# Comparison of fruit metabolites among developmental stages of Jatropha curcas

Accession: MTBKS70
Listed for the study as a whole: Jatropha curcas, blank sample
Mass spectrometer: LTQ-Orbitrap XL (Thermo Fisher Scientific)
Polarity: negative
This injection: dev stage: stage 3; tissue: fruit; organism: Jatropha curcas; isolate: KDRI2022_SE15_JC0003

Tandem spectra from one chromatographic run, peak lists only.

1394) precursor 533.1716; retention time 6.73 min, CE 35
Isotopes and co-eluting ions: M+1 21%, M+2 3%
productMz: [191.048]
rel_int: [100]

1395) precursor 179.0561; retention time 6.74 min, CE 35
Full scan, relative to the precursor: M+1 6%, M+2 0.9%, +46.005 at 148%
productMz: [75.028, 81.062, 87.096, 89.083, 99.090, 125.096, 143.007, 161.047]
rel_int: [30, 7, 6, 9, 17, 11, 46, 100]

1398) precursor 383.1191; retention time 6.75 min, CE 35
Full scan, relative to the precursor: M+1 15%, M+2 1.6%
productMz: [191.071]
rel_int: [100]

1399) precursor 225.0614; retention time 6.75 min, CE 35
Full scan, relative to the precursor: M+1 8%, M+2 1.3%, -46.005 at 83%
productMz: [178.960]
rel_int: [100]

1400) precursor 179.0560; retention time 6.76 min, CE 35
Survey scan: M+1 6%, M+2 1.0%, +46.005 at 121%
productMz: [75.012, 81.040, 87.074, 89.059, 99.012, 118.963, 125.095, 143.030, 161.052]
rel_int: [26, 5, 5, 7, 18, 4, 11, 43, 100]

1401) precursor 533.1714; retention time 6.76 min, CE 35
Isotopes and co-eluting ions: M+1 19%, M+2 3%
productMz: [191.012]
rel_int: [100]

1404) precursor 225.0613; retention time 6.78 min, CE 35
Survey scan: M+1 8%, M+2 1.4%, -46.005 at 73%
productMz: [178.987]
rel_int: [100]

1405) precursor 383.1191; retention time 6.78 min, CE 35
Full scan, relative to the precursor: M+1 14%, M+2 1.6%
productMz: [191.048]
rel_int: [100]

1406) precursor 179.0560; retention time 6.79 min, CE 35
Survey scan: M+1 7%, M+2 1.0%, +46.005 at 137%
productMz: [75.035, 81.091, 87.055, 88.982, 99.002, 119.029, 125.101, 143.008, 161.026]
rel_int: [26, 7, 5, 9, 16, 4, 12, 49, 100]

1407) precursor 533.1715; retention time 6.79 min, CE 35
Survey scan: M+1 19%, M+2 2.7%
productMz: [191.042]
rel_int: [100]

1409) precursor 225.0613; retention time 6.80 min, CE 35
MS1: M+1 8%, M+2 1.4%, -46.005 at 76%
productMz: [179.046]
rel_int: [100]

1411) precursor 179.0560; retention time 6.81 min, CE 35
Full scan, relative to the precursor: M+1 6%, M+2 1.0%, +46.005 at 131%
productMz: [75.104, 81.118, 87.036, 89.101, 99.085, 118.979, 125.104, 143.014, 160.999]
rel_int: [27, 6, 6, 10, 16, 4, 11, 44, 100]

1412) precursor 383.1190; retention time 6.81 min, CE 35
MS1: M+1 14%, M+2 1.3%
productMz: [191.066]
rel_int: [100]

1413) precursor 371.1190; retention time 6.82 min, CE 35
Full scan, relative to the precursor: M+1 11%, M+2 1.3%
productMz: [179.139, 191.061]
rel_int: [10, 100]

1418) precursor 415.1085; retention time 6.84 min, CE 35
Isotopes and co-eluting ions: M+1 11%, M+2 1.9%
productMz: [191.028, 396.437]
rel_int: [100, 7]

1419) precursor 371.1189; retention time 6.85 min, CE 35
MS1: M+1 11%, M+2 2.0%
productMz: [179.131, 191.038]
rel_int: [6, 100]

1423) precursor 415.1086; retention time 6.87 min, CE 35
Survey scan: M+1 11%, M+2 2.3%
productMz: [191.040, 396.243, 396.945]
rel_int: [100, 5, 3]

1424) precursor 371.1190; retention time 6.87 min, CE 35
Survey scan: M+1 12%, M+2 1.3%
productMz: [179.058, 191.074]
rel_int: [6, 100]

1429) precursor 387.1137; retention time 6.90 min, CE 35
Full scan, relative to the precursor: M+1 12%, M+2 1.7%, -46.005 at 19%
productMz: [341.037]
rel_int: [100]

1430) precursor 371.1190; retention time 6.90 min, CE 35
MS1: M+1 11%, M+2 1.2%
productMz: [179.216, 191.117, 325.020, 353.013]
rel_int: [9, 100, 6, 4]

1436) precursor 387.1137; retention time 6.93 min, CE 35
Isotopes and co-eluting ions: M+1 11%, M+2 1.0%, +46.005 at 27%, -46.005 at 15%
productMz: [341.039]
rel_int: [100]

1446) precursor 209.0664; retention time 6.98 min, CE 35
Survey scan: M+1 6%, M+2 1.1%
productMz: [85.066, 87.026, 99.122, 111.046, 114.940, 128.976, 141.102, 159.067, 162.892]
rel_int: [15, 18, 5, 12, 4, 100, 9, 47, 5]

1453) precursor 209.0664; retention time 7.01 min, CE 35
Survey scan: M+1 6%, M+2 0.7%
productMz: [85.077, 86.966, 97.054, 99.041, 111.030, 115.021, 128.998, 141.065, 158.980, 162.958, 173.020]
rel_int: [12, 17, 3, 7, 13, 4, 100, 8, 46, 8, 7]

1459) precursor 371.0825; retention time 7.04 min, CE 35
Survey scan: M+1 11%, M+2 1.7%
productMz: [179.058, 191.143, 324.929]
rel_int: [100, 7, 12]

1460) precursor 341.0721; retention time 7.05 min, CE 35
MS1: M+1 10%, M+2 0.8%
productMz: [112.933, 149.049, 161.059, 178.940]
rel_int: [3, 100, 4, 12]

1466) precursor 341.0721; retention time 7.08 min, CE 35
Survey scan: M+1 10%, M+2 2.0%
productMz: [113.108, 118.948, 143.124, 149.132, 160.966, 179.008, 322.948]
rel_int: [5, 3, 4, 100, 7, 31, 4]

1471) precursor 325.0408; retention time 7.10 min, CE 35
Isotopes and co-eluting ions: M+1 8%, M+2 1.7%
productMz: [115.073, 128.056, 133.088]
rel_int: [7, 4, 100]

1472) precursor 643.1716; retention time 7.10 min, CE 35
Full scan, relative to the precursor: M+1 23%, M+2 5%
productMz: [303.082, 321.014, 479.132, 497.104, 539.168, 624.928]
rel_int: [11, 9, 20, 9, 27, 100]

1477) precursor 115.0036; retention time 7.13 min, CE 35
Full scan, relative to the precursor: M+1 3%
productMz: [71.017]
rel_int: [100]

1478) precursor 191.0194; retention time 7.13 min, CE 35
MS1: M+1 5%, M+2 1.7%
productMz: [111.014, 155.057, 173.008]
rel_int: [14, 4, 100]

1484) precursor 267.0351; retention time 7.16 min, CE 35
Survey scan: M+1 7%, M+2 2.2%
productMz: [133.020, 221.101, 222.790]
rel_int: [100, 10, 6]

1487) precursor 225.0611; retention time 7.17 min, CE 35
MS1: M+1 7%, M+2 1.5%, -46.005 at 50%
productMz: [178.968]
rel_int: [100]

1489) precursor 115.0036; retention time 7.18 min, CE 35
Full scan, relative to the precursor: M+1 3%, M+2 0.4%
productMz: [70.977]
rel_int: [100]

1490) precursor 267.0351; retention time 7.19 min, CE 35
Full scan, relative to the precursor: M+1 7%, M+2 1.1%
productMz: [87.087, 133.005, 220.926, 222.951]
rel_int: [3, 100, 15, 4]

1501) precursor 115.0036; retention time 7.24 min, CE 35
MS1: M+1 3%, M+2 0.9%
productMz: [70.992]
rel_int: [100]

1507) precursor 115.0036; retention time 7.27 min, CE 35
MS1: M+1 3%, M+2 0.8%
productMz: [70.974]
rel_int: [100]

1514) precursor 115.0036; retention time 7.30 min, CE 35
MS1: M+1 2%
productMz: [70.975]
rel_int: [100]

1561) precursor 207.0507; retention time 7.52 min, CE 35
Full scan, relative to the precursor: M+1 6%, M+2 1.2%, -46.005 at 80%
productMz: [74.065, 132.973, 161.028, 173.142]
rel_int: [6, 3, 100, 9]

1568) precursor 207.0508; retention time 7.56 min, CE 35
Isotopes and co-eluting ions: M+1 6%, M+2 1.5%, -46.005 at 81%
productMz: [74.002, 133.079, 161.001, 173.168]
rel_int: [4, 4, 100, 9]

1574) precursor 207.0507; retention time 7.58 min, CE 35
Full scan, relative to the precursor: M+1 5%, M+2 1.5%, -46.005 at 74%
productMz: [74.071, 133.119, 161.027, 173.177]
rel_int: [5, 4, 100, 10]
